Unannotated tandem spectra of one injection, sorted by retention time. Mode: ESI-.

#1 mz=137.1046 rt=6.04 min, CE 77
137.1048 = 100 | 93.0346 = 2 | 93.0463 = 1 | 111.1306 = 1 | 98.0611 = 1

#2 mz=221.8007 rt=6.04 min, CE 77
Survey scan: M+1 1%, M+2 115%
123.9022 = 100 | 221.8007 = 13

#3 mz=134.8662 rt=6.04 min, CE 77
134.8656 = 100 | 134.8442 = 1 | 134.9097 = 1 | 134.8390 = 1

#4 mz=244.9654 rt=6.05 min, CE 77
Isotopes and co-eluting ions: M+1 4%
59.0139 = 100 | 126.9949 = 7 | 227.2885 = 7 | 100.1316 = 6

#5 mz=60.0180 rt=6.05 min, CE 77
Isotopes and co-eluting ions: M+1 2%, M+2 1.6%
60.0173 = 100

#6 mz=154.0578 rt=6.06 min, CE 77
47.9995 = 100

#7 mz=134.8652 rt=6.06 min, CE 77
134.8656 = 100 | 134.8931 = 1

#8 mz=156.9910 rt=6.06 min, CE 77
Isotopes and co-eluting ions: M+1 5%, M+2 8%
59.0140 = 100 | 112.9226 = 8 | 87.9420 = 5 | 153.9048 = 5

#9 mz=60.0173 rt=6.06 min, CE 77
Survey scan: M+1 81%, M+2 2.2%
60.0173 = 100 | 59.0140 = 1

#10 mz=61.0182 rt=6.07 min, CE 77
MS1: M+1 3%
61.0181 = 100

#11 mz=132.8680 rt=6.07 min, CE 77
132.8681 = 100 | 132.9097 = 1

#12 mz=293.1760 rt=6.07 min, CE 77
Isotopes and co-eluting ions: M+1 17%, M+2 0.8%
221.1550 = 100 | 236.1057 = 71 | 220.1476 = 56 | 192.1161 = 10 | 71.0141 = 7 | 193.1608 = 5 | 156.8609 = 5 | 234.9461 = 4

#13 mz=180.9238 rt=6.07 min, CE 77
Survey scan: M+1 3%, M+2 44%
83.0252 = 100 | 80.9172 = 22 | 180.9240 = 20 | 112.9227 = 14 | 41.0148 = 11

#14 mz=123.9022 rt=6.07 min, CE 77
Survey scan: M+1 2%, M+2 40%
123.9022 = 100 | 44.0904 = 4 | 44.6156 = 4 | 78.5949 = 3

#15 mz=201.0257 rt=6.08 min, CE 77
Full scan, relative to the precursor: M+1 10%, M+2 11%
59.0139 = 100 | 201.0267 = 8 | 157.0358 = 7

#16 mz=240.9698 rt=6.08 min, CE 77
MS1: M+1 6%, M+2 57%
59.0139 = 100

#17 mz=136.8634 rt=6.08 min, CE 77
136.8630 = 100 | 93.0347 = 8 | 78.1260 = 3 | 40.3186 = 2 | 92.2583 = 2 | 72.5097 = 2 | 123.3335 = 2

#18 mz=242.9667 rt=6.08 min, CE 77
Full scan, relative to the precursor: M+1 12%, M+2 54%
59.0139 = 100 | 63.7723 = 6 | 55.3930 = 6 | 199.5154 = 6 | 59.5745 = 6 | 138.3943 = 5 | 177.7563 = 5 | 83.9691 = 5 | 98.4642 = 5 | 69.6667 = 5

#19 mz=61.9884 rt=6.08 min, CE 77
61.9885 = 100 | 45.9935 = 6

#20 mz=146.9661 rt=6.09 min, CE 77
61.9885 = 100 | 45.9935 = 5

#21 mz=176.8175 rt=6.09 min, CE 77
176.8173 = 100 | 78.9190 = 54 | 73.1535 = 5 | 124.2016 = 4

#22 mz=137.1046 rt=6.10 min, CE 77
137.1048 = 100 | 93.0348 = 3 | 131.0513 = 1 | 93.0460 = 1 | 84.9304 = 1

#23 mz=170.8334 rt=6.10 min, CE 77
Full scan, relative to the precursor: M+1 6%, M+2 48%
170.8335 = 100 | 45.2173 = 5 | 45.1206 = 5 | 161.5015 = 4 | 110.4113 = 4 | 65.3251 = 4 | 64.7765 = 4 | 137.1408 = 4

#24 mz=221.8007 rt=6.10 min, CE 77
123.9023 = 100 | 221.8009 = 11 | 61.9885 = 8 | 74.2333 = 6 | 151.7127 = 6 | 143.6662 = 6 | 148.6577 = 5

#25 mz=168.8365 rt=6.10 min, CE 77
168.8365 = 100 | 51.9275 = 6 | 56.0881 = 6 | 146.0066 = 6

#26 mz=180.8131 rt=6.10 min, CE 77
180.8133 = 100 | 80.9170 = 40 | 83.0253 = 22 | 78.9194 = 8

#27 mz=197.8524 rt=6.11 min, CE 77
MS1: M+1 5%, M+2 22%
61.9885 = 100 | 45.9936 = 4

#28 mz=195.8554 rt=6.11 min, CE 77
61.9885 = 100

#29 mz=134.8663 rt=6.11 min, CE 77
134.8657 = 100 | 90.8999 = 2 | 123.0001 = 2

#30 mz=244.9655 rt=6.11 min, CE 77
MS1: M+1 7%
59.0139 = 100 | 61.9885 = 21 | 94.1689 = 9 | 87.2749 = 7 | 96.5815 = 7

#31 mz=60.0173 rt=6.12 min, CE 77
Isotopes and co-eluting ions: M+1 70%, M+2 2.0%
60.0173 = 100

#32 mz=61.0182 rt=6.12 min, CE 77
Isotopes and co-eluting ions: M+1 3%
61.0182 = 100 | 49.9330 = 1

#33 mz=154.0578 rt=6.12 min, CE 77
47.9995 = 100

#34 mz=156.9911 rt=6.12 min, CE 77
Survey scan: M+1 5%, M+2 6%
59.0139 = 100 | 112.9227 = 11 | 47.3564 = 7 | 76.6729 = 7 | 86.2320 = 7 | 44.9965 = 6

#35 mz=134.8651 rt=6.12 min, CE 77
134.8657 = 100 | 61.2768 = 3 | 54.9302 = 2 | 74.3757 = 2 | 108.2572 = 2

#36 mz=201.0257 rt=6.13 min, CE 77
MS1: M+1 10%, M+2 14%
59.0140 = 100 | 201.0260 = 10 | 157.0364 = 7 | 61.9886 = 6

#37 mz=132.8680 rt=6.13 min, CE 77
132.8681 = 100 | 78.3316 = 3 | 63.3288 = 3 | 66.2201 = 2 | 49.5049 = 2

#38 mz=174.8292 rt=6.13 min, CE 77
174.8290 = 100 | 70.5451 = 8 | 84.5916 = 8 | 169.5164 = 8 | 42.1351 = 8 | 53.2338 = 8 | 63.1796 = 8 | 48.3980 = 8 | 41.4182 = 8 | 46.5167 = 7

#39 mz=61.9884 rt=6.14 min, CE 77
61.9885 = 100 | 45.9935 = 7

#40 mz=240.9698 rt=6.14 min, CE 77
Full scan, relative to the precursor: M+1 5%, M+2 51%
59.0139 = 100 | 61.9884 = 14

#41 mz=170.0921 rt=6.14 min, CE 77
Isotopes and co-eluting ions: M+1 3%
153.0654 = 100 | 170.0918 = 70 | 80.9170 = 54 | 72.0092 = 49

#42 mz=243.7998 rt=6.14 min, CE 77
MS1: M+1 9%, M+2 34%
61.9885 = 100 | 59.0140 = 6 | 243.7985 = 4

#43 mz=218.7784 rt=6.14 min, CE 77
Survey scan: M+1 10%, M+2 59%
80.9170 = 100 | 78.9190 = 36 | 218.7783 = 35

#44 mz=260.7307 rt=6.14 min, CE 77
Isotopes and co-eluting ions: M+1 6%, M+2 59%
80.9169 = 100 | 78.9190 = 82 | 260.7305 = 55

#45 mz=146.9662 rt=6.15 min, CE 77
61.9885 = 100 | 45.9935 = 4

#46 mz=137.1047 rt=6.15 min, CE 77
137.1048 = 100 | 93.0348 = 2 | 60.8883 = 1

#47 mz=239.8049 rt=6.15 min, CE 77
61.9885 = 100

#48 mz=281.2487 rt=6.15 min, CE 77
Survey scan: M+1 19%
281.2489 = 100 | 60.6259 = 6

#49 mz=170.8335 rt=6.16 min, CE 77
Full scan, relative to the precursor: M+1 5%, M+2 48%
170.8336 = 100 | 54.0347 = 1 | 118.0021 = 1

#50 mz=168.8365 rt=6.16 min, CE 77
168.8366 = 100 | 43.1541 = 4 | 62.8120 = 4 | 77.9716 = 4 | 52.9529 = 4

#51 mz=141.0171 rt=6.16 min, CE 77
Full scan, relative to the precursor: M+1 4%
59.0140 = 100

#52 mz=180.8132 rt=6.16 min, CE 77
180.8133 = 100 | 80.9169 = 47 | 78.9192 = 11 | 83.0253 = 8

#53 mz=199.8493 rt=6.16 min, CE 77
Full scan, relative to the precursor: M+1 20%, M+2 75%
61.9885 = 100

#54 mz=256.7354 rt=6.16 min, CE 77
78.9190 = 100 | 256.7359 = 24 | 83.0423 = 4

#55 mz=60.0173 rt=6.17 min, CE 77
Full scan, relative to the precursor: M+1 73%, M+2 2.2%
60.0173 = 100

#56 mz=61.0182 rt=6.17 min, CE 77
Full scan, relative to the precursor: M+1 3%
61.0182 = 100

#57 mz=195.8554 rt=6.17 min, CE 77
61.9885 = 100

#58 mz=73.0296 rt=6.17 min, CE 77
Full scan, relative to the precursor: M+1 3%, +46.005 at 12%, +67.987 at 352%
73.0296 = 100 | 41.5098 = 6

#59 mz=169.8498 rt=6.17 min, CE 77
169.8498 = 100 | 153.0652 = 75 | 80.9172 = 48 | 72.0093 = 35 | 78.9189 = 22

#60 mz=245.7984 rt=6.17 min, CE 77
61.9884 = 100 | 245.7964 = 6

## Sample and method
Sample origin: Escherichia coli
Acquired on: Thermo Orbitrap Exploris 240
This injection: treatment: untreated growth control; material: bacterial cell pellet; strain: clinical isolate; time: 4 h
Title: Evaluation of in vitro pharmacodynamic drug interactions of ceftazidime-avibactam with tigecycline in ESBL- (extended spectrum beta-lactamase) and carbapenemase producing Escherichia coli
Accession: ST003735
